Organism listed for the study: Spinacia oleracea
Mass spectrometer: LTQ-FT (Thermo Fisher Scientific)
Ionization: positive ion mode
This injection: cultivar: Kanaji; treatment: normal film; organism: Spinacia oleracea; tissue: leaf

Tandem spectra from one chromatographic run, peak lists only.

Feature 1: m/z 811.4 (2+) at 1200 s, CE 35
736.6 100.0
680.1 68.6
666.1 27.0
1164.5 23.3
737.4 23.1
1165.5 14.8
723.0 12.7
681.0 11.2
1222.5 10.4
1065.4 10.2

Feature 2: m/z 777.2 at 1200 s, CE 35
607.1 100.0
682.4 44.6
759.9 43.2
752.1 36.9
746.8 32.7
733.9 29.3
757.8 25.7
744.9 25.3
748.1 24.3
718.7 23.1

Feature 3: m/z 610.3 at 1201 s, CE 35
397.2 100.0
448.1 98.3
398.3 25.3
577.2 23.5
449.1 22.0
195.1 19.6
436.1 15.5
365.2 13.3
368.1 11.2
578.3 9.4

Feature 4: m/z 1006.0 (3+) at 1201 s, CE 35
985.2 100.0
988.4 74.9
975.2 59.3
920.3 48.8
969.2 44.9
980.9 44.8
965.7 39.3
926.2 28.8
964.0 27.8
959.7 27.4

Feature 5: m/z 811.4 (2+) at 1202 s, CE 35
736.6 100.0
680.0 74.2
666.0 24.6
1164.5 20.8
737.4 20.7
722.6 18.2
788.1 16.7
1165.5 15.3
681.0 12.7
1221.5 11.0

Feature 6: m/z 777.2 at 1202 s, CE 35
607.0 100.0
748.2 45.0
749.5 40.2
752.3 39.3
612.1 32.7
668.6 27.4
743.5 27.2
733.9 26.4
703.1 24.8
720.5 24.2

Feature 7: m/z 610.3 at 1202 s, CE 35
448.2 100.0
397.3 94.2
398.3 25.1
449.3 24.4
577.2 20.6
195.1 17.3
436.1 14.1
365.2 12.3
368.1 11.9
578.2 9.9

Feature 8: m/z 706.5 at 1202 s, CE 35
607.0 100.0
683.9 41.9
682.8 33.2
662.9 30.2
682.1 27.5
620.2 26.1
600.7 21.0
689.9 20.8
646.3 20.6

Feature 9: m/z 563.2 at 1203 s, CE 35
533.9 100.0
502.9 29.4
328.2 28.7
504.1 24.0
531.7 23.8
400.4 18.5
476.1 17.5
545.4 17.0
421.2 16.3
441.4 15.6

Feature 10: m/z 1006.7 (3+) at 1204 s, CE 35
985.3 100.0
988.6 87.0
980.9 70.0
969.5 56.9
975.0 55.6
926.3 46.7
981.7 43.0
975.8 42.3
920.5 40.4
966.1 39.6

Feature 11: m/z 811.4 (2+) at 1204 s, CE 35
737.1 100.0
680.5 66.3
736.2 56.6
679.8 38.8
666.1 28.8
1164.5 25.4
1165.5 23.7
722.9 22.8
788.1 21.2
793.2 13.7

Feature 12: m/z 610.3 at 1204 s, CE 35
397.2 100.0
448.2 96.2
398.3 24.0
449.3 23.6
577.3 21.0
195.2 17.2
436.2 15.9
365.2 13.6
368.3 10.6
236.2 9.6

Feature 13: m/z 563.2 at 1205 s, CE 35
534.1 100.0
315.5 60.6
475.3 52.0
401.3 38.5
535.1 36.2
391.7 31.2
497.7 28.8
454.9 24.4
377.4 24.4
545.2 22.7

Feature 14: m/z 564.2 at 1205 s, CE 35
546.3 100.0
534.6 93.9
471.5 64.3
303.8 55.5
460.7 53.4
512.3 44.1
538.8 40.9
444.0 40.3
536.6 39.9
475.0 37.6

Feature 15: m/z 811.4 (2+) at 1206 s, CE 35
680.1 100.0
737.0 89.4
736.3 69.6
788.1 26.7
1164.5 25.1
722.7 23.9
1165.5 18.7
666.6 16.5
665.9 16.0
1221.5 15.2

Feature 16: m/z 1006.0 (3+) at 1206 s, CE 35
984.8 100.0
981.0 56.9
969.4 51.4
988.6 49.2
974.9 47.0
982.4 44.8
1426.6 42.3
979.2 36.5
965.8 30.7
945.1 25.9

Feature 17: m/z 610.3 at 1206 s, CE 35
448.2 100.0
397.2 91.9
398.2 23.9
577.2 20.5
449.3 19.4
195.2 17.5
436.1 13.0
365.2 11.9
368.2 10.2
236.1 9.8

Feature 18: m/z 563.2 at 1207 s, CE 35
551.6 100.0
524.9 75.4
533.6 65.5
545.0 63.8
438.7 55.7
534.7 52.6
371.0 47.6
323.2 42.6
532.4 40.4
519.1 31.8

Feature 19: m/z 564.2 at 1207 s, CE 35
275.6 100.0
459.7 80.0
536.9 71.6
549.2 70.8
534.7 68.9
546.4 62.6
414.9 49.5
386.4 39.3
484.1 36.5
488.1 31.8

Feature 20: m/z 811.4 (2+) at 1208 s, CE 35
736.6 100.0
680.1 63.7
666.1 20.3
1164.4 17.3
1165.4 16.9
737.4 14.8
723.0 13.6
680.9 9.3
1065.4 9.2
1221.6 9.2

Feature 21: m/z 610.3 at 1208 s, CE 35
397.3 100.0
448.2 94.2
398.3 22.9
449.2 22.0
577.2 20.4
195.1 15.9
365.2 13.6
436.1 13.4
368.2 10.2
578.2 9.7

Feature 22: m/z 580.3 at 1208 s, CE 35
367.2 100.0
368.3 90.8
548.3 51.8
550.9 36.2
547.4 25.6
195.1 21.1
544.4 20.5
436.5 18.7
556.9 18.0
335.2 16.5

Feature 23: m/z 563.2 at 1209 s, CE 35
534.1 100.0
488.9 61.4
432.5 45.0
376.2 31.2
431.1 23.2
382.9 21.8
313.8 21.5
434.4 19.8
467.7 18.4
350.2 16.3

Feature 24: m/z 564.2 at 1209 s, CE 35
550.8 100.0
546.8 79.8
461.8 76.5
504.5 73.4
542.8 64.6
404.4 64.6
312.2 57.8
473.2 47.4
549.1 39.3
462.6 33.7

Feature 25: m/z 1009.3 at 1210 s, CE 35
347.2 100.0
339.0 28.1
508.9 19.0
927.7 16.4
332.0 16.1
846.8 14.1
955.4 8.7
670.7 8.2
882.5 7.7
945.8 7.3

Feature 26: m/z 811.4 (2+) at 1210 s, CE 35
736.6 100.0
680.4 47.6
679.8 36.0
666.1 25.2
722.6 23.1
1164.4 20.8
788.1 18.1
1165.4 14.1
737.4 13.7
1221.5 10.4

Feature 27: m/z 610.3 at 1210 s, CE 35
448.1 100.0
397.2 94.6
449.3 23.6
398.2 23.5
577.2 22.3
195.1 17.3
365.2 14.1
436.2 13.2
368.3 10.6
578.2 9.2

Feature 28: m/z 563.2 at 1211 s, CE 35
533.6 100.0
534.3 89.6
419.7 52.0
532.5 45.2
497.2 44.1
439.3 42.5
545.1 40.4
225.2 33.3
530.1 29.3
517.4 24.1

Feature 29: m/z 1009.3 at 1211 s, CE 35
347.2 100.0
509.0 26.6
332.1 23.1
847.1 17.9
865.2 14.7
338.8 13.8
860.3 11.7
685.2 11.5
909.3 8.6
934.3 7.5

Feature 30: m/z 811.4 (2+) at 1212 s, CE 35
736.5 100.0
680.6 41.9
679.8 38.4
666.0 19.4
1164.5 18.5
737.4 17.6
722.6 16.0
788.4 14.2
1165.5 13.9
1221.5 10.4
